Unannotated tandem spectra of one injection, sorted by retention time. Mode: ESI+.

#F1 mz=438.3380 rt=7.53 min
227.201[1.00]
228.203[0.17]
360.302[0.14]
361.307[0.03]
362.318[0.22]
363.319[0.04]
378.313[0.04]
406.306[0.82]
407.307[0.21]
438.336[0.08]

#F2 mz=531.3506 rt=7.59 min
229.206[0.03]
391.317[0.19]
467.249[0.04]
531.350[1.00]

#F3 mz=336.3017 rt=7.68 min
84.080[0.01]
124.051[0.02]
126.065[0.08]
139.073[0.11]
140.080[0.02]
266.286[0.07]
268.300[0.03]
308.308[0.03]
336.301[1.00]

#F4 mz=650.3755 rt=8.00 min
145.066[0.08]
147.048[0.52]
184.073[1.00]
185.076[0.14]
189.102[0.04]
191.073[0.10]
239.095[0.13]

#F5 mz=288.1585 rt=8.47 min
115.054[0.18]
135.043[0.55]
138.089[0.09]
143.048[0.31]
159.045[0.08]
171.044[0.19]
173.059[0.11]
201.054[1.00]
202.058[0.15]
286.141[0.14]

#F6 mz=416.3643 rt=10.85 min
150.067[0.22]
151.075[1.00]
152.079[0.10]
153.056[0.04]
177.091[0.08]
191.107[0.16]
205.123[0.04]
416.364[0.17]

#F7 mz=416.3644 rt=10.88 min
80.947[0.05]
123.079[0.05]
150.065[0.19]
151.075[1.00]
152.080[0.13]
153.056[0.07]
177.093[0.12]
191.108[0.18]
416.363[0.24]

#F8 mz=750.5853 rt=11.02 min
750.444[0.01]
750.585[1.00]

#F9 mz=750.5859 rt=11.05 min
184.072[0.01]
750.586[1.00]

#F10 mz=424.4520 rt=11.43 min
172.169[0.13]
424.451[1.00]

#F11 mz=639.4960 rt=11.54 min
639.494[1.00]

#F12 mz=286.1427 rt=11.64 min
115.053[0.19]
135.042[0.57]
143.048[0.33]
171.043[0.19]
201.054[1.00]
202.057[0.12]
210.881[0.13]
228.892[0.21]
233.900[0.17]
286.144[0.16]

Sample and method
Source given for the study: food metagenome
MS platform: maXis
Preparation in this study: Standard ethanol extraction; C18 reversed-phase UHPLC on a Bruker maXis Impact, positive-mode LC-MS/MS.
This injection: extract: ethanol; method: C18 RP-UHPLC, positive mode, maXis Impact
Title: GFOP - Food - Plate10 complex condiments
Keywords: Global FoodOmics, GFOP, food, complex, condiment, metabolome
